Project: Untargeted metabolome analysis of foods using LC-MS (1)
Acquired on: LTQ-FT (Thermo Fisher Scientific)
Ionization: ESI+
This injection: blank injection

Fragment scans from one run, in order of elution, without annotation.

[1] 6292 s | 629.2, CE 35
strong (>30%): 611.2
medium (5-30%): 206.4 208.1 210.9 266.7 284.9 338.0 354.9 370.9 372.0 421.4 428.9 436.7 444.9 446.1 475.4 479.5 507.2 516.3 561.5 579.6 612.2

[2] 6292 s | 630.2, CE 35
strong (>30%): 580.5 612.1
medium (5-30%): 207.4 245.5 288.1 299.3 350.2 355.0 361.4 371.0 372.9 446.2 447.0 453.2 478.2 523.2 562.5 563.3 567.4 581.2 593.2 594.7

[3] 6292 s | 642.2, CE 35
strong (>30%): 371.2 372.3 444.9 445.9
medium (5-30%): 223.1 224.0 265.7 267.1 268.2 271.4 287.0 315.8 355.1 356.0 409.3 433.2 496.4 503.6 549.2 578.2 593.8 611.3

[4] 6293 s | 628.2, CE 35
strong (>30%): 204.9 223.2 224.3 295.1 315.4 356.3 357.1 373.0 414.4 455.9 460.4 476.6 508.1 509.0 547.0 549.3 580.9 594.4 611.2 612.3 613.4
medium (5-30%): 421.5

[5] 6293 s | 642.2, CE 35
strong (>30%): 356.2 371.4 372.1 446.0 625.6
medium (5-30%): 223.3 241.6 268.1 282.3 287.1 313.9 335.2 355.2 390.0 416.9 429.9 433.9 461.0 507.1 610.4 611.2 612.4

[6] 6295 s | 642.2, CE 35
strong (>30%): 355.3 356.2 371.0 372.0 445.4 446.2 625.5
medium (5-30%): 207.1 223.1 267.1 268.1 388.8 428.9 461.5 507.0 508.5 514.3 534.5 555.6 593.7 611.2 626.4

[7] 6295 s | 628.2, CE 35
strong (>30%): 269.0 284.7 329.4 338.2 343.3 357.3 371.0 405.4 431.1 459.3 594.5 612.2
medium (5-30%): 209.2 227.2 264.9 307.2 309.0 363.4 418.4 447.1 586.5 593.5

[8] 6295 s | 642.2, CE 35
strong (>30%): 357.1 372.9
medium (5-30%): 224.1 267.1 269.1 282.3 299.0 309.2 355.2 370.8 372.1 375.3 428.8 444.8 447.3 510.5 512.9 520.4 594.8 608.7 626.0 627.2

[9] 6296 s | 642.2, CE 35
strong (>30%): 209.3 224.3 267.2 268.9 354.9 356.5 371.2 372.3 373.2 446.6 447.3 626.4 627.2
medium (5-30%): 223.1 285.6 299.0 319.4 357.2 445.1 549.6 577.6 611.6

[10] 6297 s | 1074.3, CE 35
strong (>30%): 303.7 588.4 838.8
medium (5-30%): 821.1

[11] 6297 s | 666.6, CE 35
strong (>30%): 340.9 404.3 411.7 435.3 612.5 617.0 617.7
medium (5-30%): 283.5 473.6 492.5 648.6

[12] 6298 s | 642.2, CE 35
strong (>30%): 355.1 356.1 357.1 370.9 372.1 373.1 431.0 431.6 447.1 594.7 626.4
medium (5-30%): 208.0 211.1 222.8 267.3 296.8 445.2 523.1 558.4 582.7 595.6 625.6

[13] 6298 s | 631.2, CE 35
strong (>30%): 555.3 581.2 586.5 593.7 595.7
medium (5-30%): 226.1 440.7 613.9

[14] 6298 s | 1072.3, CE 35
strong (>30%): 383.4 817.8 1000.7

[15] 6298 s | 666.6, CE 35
strong (>30%): 354.7 518.5 592.6 608.8 630.8 635.5 648.7
medium (5-30%): 245.9 254.9 371.2

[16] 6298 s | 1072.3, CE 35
strong (>30%): 359.2 707.4 1038.9
medium (5-30%): 1011.2

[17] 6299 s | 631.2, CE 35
strong (>30%): 266.1 437.5 596.3 613.3
medium (5-30%): 207.3 237.2 283.1 355.4 358.4 413.5 448.2 449.1 530.8 543.6 549.1 551.1 563.4 586.8 588.9 594.9 595.6

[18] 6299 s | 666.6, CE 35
strong (>30%): 419.7 613.5 617.5
medium (5-30%): 283.3 313.2 359.3 461.4 478.4 492.5 649.7

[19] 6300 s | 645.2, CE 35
strong (>30%): 357.1 373.0 374.1 388.3 447.7 448.3 600.0 628.3
medium (5-30%): 229.2 267.1 343.1 355.0 357.7 372.1 431.4 469.0 484.4 493.5 519.3 559.6 595.4 608.8

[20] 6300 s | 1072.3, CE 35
strong (>30%): 679.7 724.7
medium (5-30%): 298.7 356.2 841.3 948.7

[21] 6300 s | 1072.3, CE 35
strong (>30%): 355.2 453.5 845.0
medium (5-30%): 1022.5

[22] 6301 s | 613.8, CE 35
strong (>30%): 494.2 526.9

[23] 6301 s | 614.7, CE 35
strong (>30%): 474.5 492.1

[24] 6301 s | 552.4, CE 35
strong (>30%): 511.8

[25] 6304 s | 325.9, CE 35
strong (>30%): 284.5 285.1

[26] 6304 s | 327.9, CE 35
strong (>30%): 281.2 286.7
medium (5-30%): 164.7 209.3 216.4 309.3 328.1

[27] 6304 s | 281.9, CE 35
strong (>30%): 240.9
medium (5-30%): 247.2 258.5 265.3

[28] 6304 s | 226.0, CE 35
strong (>30%): 184.8
weak (<5%): 204.8

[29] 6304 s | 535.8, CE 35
strong (>30%): 281.0 532.0
medium (5-30%): 191.5 297.2 330.3 449.5 475.5 494.6 503.5

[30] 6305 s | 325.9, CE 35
strong (>30%): 269.6 284.9 305.9
medium (5-30%): 157.9 260.0 268.2 308.3
weak (<5%): 270.2

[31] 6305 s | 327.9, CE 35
strong (>30%): 286.8
medium (5-30%): 186.3 266.0 299.5 300.3 307.4 315.0
weak (<5%): 131.1 242.9 281.3 304.8

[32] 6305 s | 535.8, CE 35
strong (>30%): 423.9 494.7 508.7
medium (5-30%): 377.9 395.8 415.3 446.4 456.1 485.1 489.8 493.0 495.5 505.4 506.6 512.8 521.7 529.4
weak (<5%): 517.6

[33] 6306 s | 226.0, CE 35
strong (>30%): 184.9
medium (5-30%): 202.8 205.3
weak (<5%): 106.1 198.0

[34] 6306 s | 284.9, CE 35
strong (>30%): 243.9
medium (5-30%): 261.7
weak (<5%): 264.1 265.0

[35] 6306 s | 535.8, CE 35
strong (>30%): 423.8 468.9 494.7
medium (5-30%): 221.7 311.9 333.8 351.2 377.9 424.5 453.9 489.7 490.4 508.9 512.2 513.1 515.9 517.6
weak (<5%): 504.4

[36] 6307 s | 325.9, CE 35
strong (>30%): 269.2 284.8
medium (5-30%): 184.2 241.0 268.2 270.2 305.3 317.7
weak (<5%): 213.4 233.4 283.0 290.3

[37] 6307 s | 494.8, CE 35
strong (>30%): 453.8
medium (5-30%): 471.4

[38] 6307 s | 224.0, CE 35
strong (>30%): 183.0
weak (<5%): 200.8 203.3

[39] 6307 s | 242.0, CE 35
strong (>30%): 200.9 221.3
medium (5-30%): 213.9 222.0 230.3 230.9

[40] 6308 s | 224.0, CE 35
strong (>30%): 182.9
medium (5-30%): 200.8
weak (<5%): 211.9

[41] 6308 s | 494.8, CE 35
strong (>30%): 453.9
medium (5-30%): 471.1
weak (<5%): 471.8

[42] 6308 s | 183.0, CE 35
strong (>30%): 141.8

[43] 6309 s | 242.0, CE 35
strong (>30%): 200.9 221.5 230.3
medium (5-30%): 213.8 230.9

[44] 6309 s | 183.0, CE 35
strong (>30%): 141.8

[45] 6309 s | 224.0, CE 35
strong (>30%): 182.9
medium (5-30%): 200.7 203.0

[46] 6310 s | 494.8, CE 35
strong (>30%): 453.8
medium (5-30%): 471.5

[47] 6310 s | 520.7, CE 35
strong (>30%): 479.8
medium (5-30%): 497.1

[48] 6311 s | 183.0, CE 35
strong (>30%): 141.8

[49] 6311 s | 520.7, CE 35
strong (>30%): 479.8
medium (5-30%): 497.1

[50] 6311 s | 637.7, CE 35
strong (>30%): 547.7 596.8
medium (5-30%): 594.7 600.4 614.7 617.2

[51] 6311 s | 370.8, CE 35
strong (>30%): 329.9
medium (5-30%): 347.8

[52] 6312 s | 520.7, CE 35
strong (>30%): 479.8
medium (5-30%): 497.0
weak (<5%): 499.7 507.6

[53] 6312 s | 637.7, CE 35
strong (>30%): 443.9 531.6 547.9 565.5 592.5 593.7 596.7 600.5 601.2 617.2
medium (5-30%): 463.1 547.2 575.4 579.7 594.8 610.5 619.3

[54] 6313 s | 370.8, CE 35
strong (>30%): 329.8
medium (5-30%): 347.8

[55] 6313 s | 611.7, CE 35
strong (>30%): 518.4 570.7 574.3 584.8 595.3 604.6
medium (5-30%): 163.6 487.3 504.5 535.8 565.8 571.5 583.6

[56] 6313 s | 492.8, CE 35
strong (>30%): 451.9
medium (5-30%): 469.7
weak (<5%): 391.8 471.8 478.9

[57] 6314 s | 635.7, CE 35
strong (>30%): 547.8 609.7 617.0
medium (5-30%): 377.7 461.8 531.8 565.4 590.1 596.7 619.3 624.5

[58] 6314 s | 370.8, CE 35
strong (>30%): 329.8
medium (5-30%): 347.8
weak (<5%): 356.8

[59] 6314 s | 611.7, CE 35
strong (>30%): 540.3 570.7 575.0 588.7 589.5 590.8 597.1
medium (5-30%): 356.0 521.6 536.3 552.2 565.0 574.4 583.9 594.4 595.8

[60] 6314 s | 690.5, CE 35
strong (>30%): 488.2 601.3 646.7 649.7 653.6 669.6
medium (5-30%): 600.5 648.7 690.6
